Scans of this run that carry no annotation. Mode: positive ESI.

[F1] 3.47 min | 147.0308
55.9349|7, 64.9278|4, 78.9973|4, 84.0810|3, 88.9526|16, 88.9685|7, 91.0546|2, 97.0077|40, 105.9541|5, 106.9632|2, 118.0650|8, 120.0238|17, 122.0194|28, 123.0228|17, 123.9644|50, 124.0150|100, 128.9507|31, 130.0081|15, 130.0289|2, 142.0257|13, 147.0309|5

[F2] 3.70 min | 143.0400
56.9653|6, 60.9581|3, 60.9869|3, 70.0128|15, 78.9972|5, 79.0180|71, 84.9598|60, 88.0232|36, 97.0076|19, 102.0130|8, 102.9702|10, 120.0236|100, 120.9809|3, 143.0400|4

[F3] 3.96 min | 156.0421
56.9653|19, 72.9374|73, 73.9377|8, 74.0965|3, 74.9309|3, 74.9378|9, 86.0965|3, 90.9476|28, 91.9481|3, 92.9480|4, 97.9915|7, 105.0729|19, 108.9584|4, 113.9637|100, 114.9660|18, 115.9640|39, 116.0019|5, 131.9743|42, 132.9768|10, 133.1046|4, 133.9746|10, 156.0420|19

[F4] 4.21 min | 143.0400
56.9653|8, 60.9582|5, 70.0129|21, 78.9973|4, 79.0181|100, 84.9599|47, 88.0233|48, 97.0078|15, 97.0285|2, 102.0131|6, 102.9703|8, 120.0237|77, 120.9809|3, 143.0404|3

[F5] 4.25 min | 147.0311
64.9277|9, 64.9552|5, 78.9974|4, 88.9527|13, 91.0543|2, 97.0077|26, 105.9541|8, 118.0651|10, 120.0237|9, 122.0192|30, 123.0229|15, 123.9645|53, 124.0150|100, 128.9508|11, 130.0082|9, 142.0255|12, 147.0320|4

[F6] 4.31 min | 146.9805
64.9277|9, 64.9552|5, 78.9972|3, 83.0131|3, 88.9528|9, 91.0541|3, 92.0183|3, 97.0077|21, 105.9538|5, 118.0651|15, 119.0851|2, 120.0237|5, 122.0192|33, 123.0229|22, 123.9645|68, 124.0151|100, 124.9678|2, 128.9510|4, 130.0080|4, 142.0256|16, 146.9806|4

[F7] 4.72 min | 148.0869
50.0531|2, 88.9524|27, 89.9399|5, 97.0075|30, 105.0335|13, 106.9629|5, 107.9506|6, 120.0233|15, 120.0808|4, 124.0148|7, 125.9611|4, 130.0079|7, 130.0285|4, 130.9663|7, 148.0866|100

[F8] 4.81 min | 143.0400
56.9653|9, 60.9581|4, 70.0128|21, 79.0180|100, 84.9598|21, 88.0232|45, 97.0076|6, 102.0130|3, 102.9702|4, 120.0236|28

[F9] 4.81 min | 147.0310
64.9276|4, 64.9551|8, 83.0130|3, 84.0444|3, 88.9526|11, 91.0543|3, 92.0182|2, 97.0077|12, 104.9078|2, 105.0698|2, 105.9538|8, 118.0648|8, 120.0239|2, 122.0191|21, 123.0226|11, 123.9644|65, 124.0149|100, 128.9504|2, 130.0080|3, 130.0873|2, 142.0255|12, 147.0309|9

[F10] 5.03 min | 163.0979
82.0139|17, 100.0243|100, 118.0348|32, 123.0402|10, 139.9823|7, 140.0296|18, 141.0507|4, 163.0979|20

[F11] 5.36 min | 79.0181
53.0028|2, 56.9653|28, 61.0111|21, 62.0189|6, 63.9981|73, 67.5103|5, 76.5153|2, 79.0214|100

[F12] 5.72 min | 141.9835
56.9653|8, 60.9581|3, 70.0129|21, 72.9375|3, 79.0181|100, 88.0232|50, 113.9638|3, 118.9674|9, 120.0236|5

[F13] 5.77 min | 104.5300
53.0393|3, 55.0184|3, 58.0656|100, 60.9581|87, 62.9295|3, 62.9902|3, 72.0094|6, 73.0578|3, 77.0422|3, 81.0006|7, 81.0145|38, 90.0198|28, 95.0496|3, 96.9953|6, 97.0076|5

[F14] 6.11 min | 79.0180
52.0188|3, 56.9653|9, 61.0111|24, 62.0188|5, 63.9981|75, 79.0214|100

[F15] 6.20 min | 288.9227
68.0951|4, 73.8888|5, 84.9599|6, 90.9767|100, 220.9350|10, 224.8967|23, 242.9074|41, 242.9283|5, 260.9176|6

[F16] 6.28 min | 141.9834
56.9653|9, 60.9581|3, 70.0129|20, 72.9374|3, 79.0181|100, 88.0232|49, 97.0285|2, 113.9636|3, 118.9674|12

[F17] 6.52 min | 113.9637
59.0610|3, 62.0241|5, 67.0546|2, 68.0498|3, 71.0294|100, 71.9522|3, 72.0447|2, 72.9374|77, 80.0346|20, 90.0007|3, 90.9477|26, 91.0009|5, 94.0450|2, 96.0807|2, 100.0243|4, 108.9584|6, 113.9637|12

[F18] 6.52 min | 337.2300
80.9480|24, 84.9594|12, 127.0369|16, 189.0811|9, 214.9176|11, 223.1902|12, 232.9288|100, 250.8487|16, 250.9382|41

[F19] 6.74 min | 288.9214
80.9479|7, 84.9600|7, 90.9768|100, 96.0710|5, 137.0061|6, 148.8853|5, 158.9649|7, 196.9039|5, 220.9347|23, 224.8958|13, 242.9068|57

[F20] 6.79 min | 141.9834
56.9653|9, 59.9307|3, 70.0129|21, 79.0180|100, 88.0232|47, 102.0338|2, 118.9674|14

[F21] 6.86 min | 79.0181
56.9651|1, 61.0111|26, 62.0189|8, 62.9903|3, 63.9982|70, 79.0214|100

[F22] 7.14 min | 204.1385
72.9373|3, 113.9637|57, 121.9566|1, 122.0715|1, 131.9742|26, 154.9902|10, 163.0977|2, 187.0988|2, 189.1151|4, 204.1385|100

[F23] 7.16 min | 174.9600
73.8914|3, 88.0219|24, 92.8998|11, 92.9046|7, 92.9497|6, 116.9720|5, 118.0651|3, 119.0857|4, 130.0324|16, 130.0652|3, 132.0809|14, 133.0761|4, 133.9301|30, 134.0714|15, 148.0875|11, 151.9402|100, 158.0719|12, 169.9503|12, 174.9563|5

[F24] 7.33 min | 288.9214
80.9479|10, 88.0754|7, 90.9766|100, 220.9345|28, 224.8976|11, 242.9075|13

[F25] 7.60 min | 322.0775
266.9984|2, 281.0505|10, 283.0303|12, 299.0612|100, 300.0620|14

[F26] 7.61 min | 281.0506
64.9473|39, 91.0575|59, 192.9109|56, 229.9046|64, 235.2769|46, 266.9998|86, 281.0517|100

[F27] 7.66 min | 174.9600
74.9314|2, 82.0712|2, 88.0216|13, 92.9038|14, 116.9718|5, 118.9680|3, 127.8534|2, 129.9201|2, 130.0322|13, 132.0809|11, 133.0760|4, 133.9303|38, 134.0712|12, 147.0922|3, 148.0868|5, 151.9406|100, 157.0745|2, 158.0718|16, 169.9506|14, 174.9566|9

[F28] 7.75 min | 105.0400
58.0656|100, 59.0690|8, 60.9581|21, 79.0543|5, 81.0142|5, 83.0130|4

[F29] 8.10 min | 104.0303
58.0656|100, 60.0812|3, 60.9582|5, 61.0110|3, 62.9295|4, 64.0186|3, 81.0142|4

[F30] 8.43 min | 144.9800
62.9295|18, 103.9556|11, 120.9650|3, 121.9662|100, 144.9822|11

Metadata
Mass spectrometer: Q Exactive
Run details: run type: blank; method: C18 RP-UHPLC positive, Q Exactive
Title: cheese cultures - Jan 2018
